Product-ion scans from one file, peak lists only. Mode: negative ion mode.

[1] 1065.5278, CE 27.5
75.0075 (7) | 83.0126 (2) | 85.0283 (10) | 85.9997 (1) | 87.0075 (6) | 87.0440 (2) | 89.0232 (4) | 95.0127 (3) | 97.0283 (4) | 99.0076 (9) | 101.0232 (7) | 103.0389 (2) | 113.0234 (7) | 115.0390 (2) | 119.0339 (1) | 125.0234 (10) | 131.0341 (3) | 143.0341 (4) | 163.0603 (2) | 205.0712 (3) | 1047.5168 (3) | 1065.5271 (100)

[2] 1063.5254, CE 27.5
75.0075 (4) | 85.0283 (7) | 87.0076 (4) | 89.0231 (3) | 99.0076 (6) | 101.0233 (5) | 113.0233 (6) | 131.0341 (2) | 143.0341 (3) | 1027.5486 (100) | 1028.5498 (18)

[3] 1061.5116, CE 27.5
75.0075 (16) | 85.0283 (10) | 113.0234 (5) | 252.0423 (3) | 267.0667 (3) | 455.3528 (4) | 569.3844 (9) | 631.3851 (9) | 793.4378 (100) | 794.4416 (11)

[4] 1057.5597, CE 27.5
73.0282 (4) | 75.0075 (7) | 83.0126 (3) | 85.0283 (10) | 85.9996 (1) | 87.0075 (6) | 87.0439 (2) | 89.0232 (5) | 95.0126 (2) | 99.0076 (9) | 101.0232 (10) | 103.0389 (2) | 113.0234 (8) | 115.0391 (2) | 119.0338 (1) | 131.0340 (5) | 143.0341 (4) | 163.0604 (1) | 205.0708 (3) | 571.4032 (1) | 1039.5475 (2) | 1057.5591 (100)

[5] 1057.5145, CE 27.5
73.0282 (4) | 75.0075 (7) | 85.0282 (9) | 87.0075 (5) | 89.0232 (3) | 97.0283 (4) | 99.0076 (7) | 101.0233 (3) | 113.0233 (6) | 115.0391 (2) | 125.0234 (7) | 131.0339 (6) | 143.0340 (4) | 205.0712 (2) | 1021.5375 (100) | 1022.5395 (17)

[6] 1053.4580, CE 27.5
79.9561 (8) | 96.9589 (100)

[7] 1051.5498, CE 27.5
72.9917 (2) | 73.0282 (4) | 75.0075 (5) | 83.0125 (2) | 85.0282 (8) | 85.9998 (1) | 87.0076 (4) | 89.0231 (4) | 95.0125 (2) | 97.0283 (2) | 99.0076 (7) | 101.0232 (6) | 103.0390 (1) | 113.0234 (7) | 116.9275 (5) | 125.0234 (3) | 131.0341 (3) | 143.0340 (3) | 205.0706 (2) | 565.3918 (2) | 1033.5319 (2) | 1051.5483 (100)

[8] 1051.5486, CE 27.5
72.9918 (2) | 73.0282 (4) | 75.0075 (6) | 83.0125 (3) | 85.0282 (10) | 87.0075 (6) | 87.0438 (1) | 89.0232 (5) | 95.0126 (3) | 97.0283 (4) | 99.0076 (8) | 101.0233 (7) | 103.0389 (2) | 113.0234 (7) | 115.0390 (2) | 125.0234 (6) | 131.0340 (4) | 143.0340 (4) | 163.0604 (2) | 205.0713 (3) | 1033.5405 (3) | 1051.5481 (100)

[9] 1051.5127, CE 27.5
73.0283 (4) | 75.0075 (5) | 83.0124 (2) | 85.0283 (10) | 87.0076 (5) | 89.0232 (2) | 99.0076 (11) | 101.0233 (3) | 113.0234 (6) | 125.0233 (3) | 131.0341 (4) | 143.0341 (7) | 469.3325 (3) | 471.3483 (7) | 539.3754 (3) | 585.3795 (8) | 629.3698 (13) | 717.4188 (2) | 907.4731 (2) | 925.4813 (20) | 926.4866 (2) | 1051.5126 (100)

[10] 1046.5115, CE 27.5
74.0235 (11) | 86.0235 (5) | 99.0552 (11) | 109.0396 (2) | 128.0343 (32) | 135.0556 (3) | 141.0660 (2) | 143.0453 (38) | 146.0452 (4) | 153.0658 (3) | 160.0066 (12) | 166.0981 (2) | 167.0457 (3) | 177.0334 (4) | 179.0454 (10) | 210.0879 (9) | 254.0781 (12) | 272.0889 (22) | 288.0659 (7) | 306.0766 (100) | 307.0793 (5) | 332.0919 (6)

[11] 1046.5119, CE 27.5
74.0235 (10) | 86.0235 (5) | 87.0551 (3) | 99.0552 (10) | 128.0343 (28) | 135.0555 (4) | 141.0660 (3) | 143.0453 (35) | 146.0449 (4) | 153.0659 (2) | 160.0065 (9) | 167.0452 (3) | 177.0334 (3) | 179.0455 (9) | 210.0876 (8) | 254.0781 (12) | 272.0888 (22) | 288.0657 (6) | 306.0765 (100) | 307.0786 (4) | 332.0922 (6) | 1046.5157 (3)

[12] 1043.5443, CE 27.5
72.9918 (2) | 73.0282 (3) | 75.0075 (7) | 83.0126 (2) | 85.0283 (13) | 85.9999 (1) | 87.0076 (6) | 87.0440 (1) | 89.0232 (4) | 95.0126 (4) | 99.0076 (10) | 101.0233 (7) | 113.0234 (9) | 119.0339 (1) | 131.0343 (3) | 143.0340 (3) | 163.0607 (1) | 205.0709 (2) | 717.4220 (1) | 981.5439 (2) | 1025.5343 (2) | 1043.5435 (100)

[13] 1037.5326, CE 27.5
72.9918 (2) | 73.0282 (2) | 75.0074 (7) | 83.0126 (4) | 85.0283 (12) | 87.0075 (3) | 89.0232 (8) | 95.0126 (4) | 96.9592 (3) | 97.0284 (4) | 99.0076 (10) | 101.0233 (8) | 113.0233 (7) | 125.0234 (7) | 131.0341 (9) | 149.0450 (2) | 191.0552 (6) | 233.0658 (1) | 635.4334 (2) | 707.4172 (1) | 1019.5260 (3) | 1037.5325 (100)

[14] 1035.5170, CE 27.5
72.9917 (2) | 73.0281 (5) | 75.0075 (9) | 85.0283 (13) | 87.0076 (8) | 87.0440 (2) | 88.9869 (1) | 89.0232 (3) | 95.0124 (2) | 96.9592 (2) | 97.0284 (2) | 99.0075 (8) | 101.0231 (4) | 113.0233 (8) | 116.9276 (3) | 125.0232 (2) | 131.0341 (7) | 143.0341 (4) | 163.0605 (1) | 205.0709 (3) | 579.3738 (2) | 1035.5178 (100)

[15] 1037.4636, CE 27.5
79.9561 (7) | 96.9589 (100)

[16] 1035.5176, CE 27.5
72.9919 (2) | 73.0282 (5) | 75.0075 (9) | 83.0126 (2) | 85.0282 (13) | 85.9998 (2) | 87.0076 (7) | 87.0439 (2) | 89.0232 (3) | 95.0127 (2) | 97.0283 (4) | 99.0076 (10) | 101.0232 (3) | 103.0389 (1) | 113.0233 (7) | 125.0234 (10) | 131.0340 (7) | 143.0341 (6) | 163.0603 (1) | 205.0711 (3) | 1017.5044 (2) | 1035.5171 (100)

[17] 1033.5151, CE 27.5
73.0282 (3) | 75.0074 (6) | 83.0127 (2) | 85.0283 (10) | 87.0076 (5) | 89.0232 (3) | 99.0077 (10) | 101.0231 (4) | 113.0234 (7) | 131.0340 (6) | 143.0340 (4) | 205.0707 (2) | 997.5383 (100) | 998.5413 (17)

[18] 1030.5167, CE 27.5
74.0235 (10) | 86.0235 (3) | 87.0551 (3) | 99.0551 (9) | 128.0343 (27) | 135.0552 (3) | 143.0453 (33) | 145.0606 (2) | 146.0450 (3) | 153.0659 (3) | 160.0065 (10) | 167.0452 (2) | 177.0326 (4) | 179.0455 (7) | 210.0878 (7) | 254.0780 (9) | 272.0887 (19) | 288.0661 (7) | 306.0765 (100) | 307.0796 (4) | 1030.5193 (3)

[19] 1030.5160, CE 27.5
74.0235 (10) | 86.0234 (4) | 99.0552 (9) | 128.0343 (24) | 135.0553 (3) | 141.0660 (2) | 143.0453 (32) | 146.0449 (2) | 153.0663 (2) | 160.0066 (10) | 177.0333 (3) | 179.0456 (8) | 210.0880 (8) | 254.0778 (9) | 272.0888 (16) | 288.0656 (6) | 306.0765 (100) | 307.0796 (3) | 1030.5256 (3)

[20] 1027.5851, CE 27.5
71.0126 (15) | 89.0232 (10) | 97.0284 (8) | 101.0232 (8) | 113.0233 (5) | 119.0341 (5) | 125.0232 (6) | 161.0447 (4) | 171.1010 (4) | 179.0541 (4) | 221.0678 (4) | 235.0824 (5) | 277.2170 (40) | 278.2207 (5) | 287.0764 (4) | 291.1970 (31) | 309.2070 (100) | 310.2102 (9) | 397.1353 (48) | 398.1385 (4) | 415.1474 (19) | 675.3635 (5)

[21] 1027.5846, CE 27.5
71.0125 (15) | 87.0073 (4) | 89.0232 (15) | 101.0232 (14) | 113.0233 (8) | 119.0342 (5) | 125.0234 (6) | 171.1014 (5) | 179.0550 (5) | 197.1172 (18) | 225.1493 (5) | 235.0817 (6) | 277.2173 (53) | 278.2192 (5) | 291.1969 (28) | 309.2073 (100) | 310.2109 (6) | 379.1249 (7) | 397.1345 (58) | 398.1399 (6) | 415.1458 (17) | 689.3454 (4)

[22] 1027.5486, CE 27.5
71.0126 (23) | 72.9918 (3) | 73.0282 (4) | 75.0075 (8) | 83.0127 (4) | 85.0282 (14) | 87.0076 (7) | 89.0232 (5) | 95.0127 (4) | 99.0076 (11) | 101.0233 (10) | 113.0233 (10) | 119.0339 (2) | 131.0339 (4) | 143.0340 (4) | 163.0605 (2) | 205.0713 (3) | 611.4298 (2) | 701.4291 (2) | 965.5345 (2) | 1009.5395 (3) | 1027.5482 (100)

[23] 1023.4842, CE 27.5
79.9561 (6) | 96.9589 (100)

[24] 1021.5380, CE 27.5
71.0126 (15) | 72.9916 (2) | 73.0282 (4) | 75.0075 (9) | 83.0126 (14) | 85.0283 (12) | 85.9998 (2) | 87.0075 (8) | 87.0441 (2) | 89.0232 (2) | 95.0125 (1) | 97.0283 (4) | 99.0076 (10) | 101.0233 (3) | 113.0233 (7) | 115.0391 (2) | 125.0234 (39) | 131.0340 (7) | 143.0339 (4) | 205.0708 (2) | 1003.5350 (1) | 1021.5383 (100)

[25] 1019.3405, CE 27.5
107.0126 (3) | 151.0029 (13) | 199.0396 (10) | 215.0347 (4) | 227.0347 (11) | 242.0215 (6) | 243.0298 (38) | 255.0297 (23) | 257.0456 (4) | 270.0165 (6) | 271.0248 (59) | 272.0311 (4) | 285.0399 (12) | 286.0475 (4) | 299.0197 (100) | 300.0267 (30) | 313.0358 (4) | 314.0432 (93) | 315.0508 (43) | 769.2201 (90) | 770.2217 (9) | 1019.3406 (59)

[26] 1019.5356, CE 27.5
71.0126 (17) | 89.0231 (19) | 99.9246 (16) | 101.0232 (20) | 116.9275 (89) | 125.0236 (7) | 171.1019 (11) | 179.0549 (9) | 197.1176 (18) | 211.1321 (12) | 277.2169 (21) | 291.1967 (23) | 293.2125 (100) | 309.2070 (94) | 379.1263 (9) | 397.1364 (64) | 415.1464 (30) | 689.3348 (8) | 691.3534 (8) | 706.9432 (7) | 983.5524 (8) | 1019.5362 (70)

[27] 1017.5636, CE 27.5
71.0126 (11) | 85.0282 (8) | 89.0232 (8) | 97.0283 (4) | 101.0232 (9) | 111.0806 (3) | 113.0232 (4) | 125.0235 (3) | 171.1018 (21) | 197.1178 (11) | 211.1333 (14) | 229.1441 (10) | 291.1966 (14) | 309.2070 (44) | 327.2176 (100) | 328.2211 (5) | 343.2121 (3) | 397.1351 (25) | 415.1458 (19) | 619.4225 (4) | 707.3497 (8) | 725.3611 (5)

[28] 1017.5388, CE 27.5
71.0238 (3) | 72.0078 (3) | 95.0239 (9) | 111.0190 (3) | 113.0346 (39) | 114.0186 (31) | 131.0452 (100) | 209.1178 (4) | 397.1344 (2)

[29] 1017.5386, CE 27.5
71.0238 (3) | 72.0078 (4) | 95.0239 (9) | 111.0189 (3) | 113.0346 (39) | 114.0186 (31) | 131.0452 (100) | 209.1179 (4) | 277.2171 (2) | 397.1350 (3)

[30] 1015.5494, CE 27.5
71.0125 (20) | 85.0283 (12) | 89.0231 (17) | 96.9588 (7) | 97.0646 (7) | 101.0233 (16) | 113.0235 (9) | 171.1019 (31) | 197.1176 (16) | 209.1182 (11) | 211.1335 (22) | 229.1443 (7) | 245.1902 (7) | 289.1809 (25) | 291.1970 (14) | 307.1913 (27) | 309.2072 (45) | 325.2020 (38) | 327.2177 (100) | 397.1354 (41) | 415.1458 (22) | 1015.5430 (9)

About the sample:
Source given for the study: Sesbania cannabina
MS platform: Q Exactive
Study: Reference metabolome of Sesbania cannabina, several tissues, redundant spectra removed
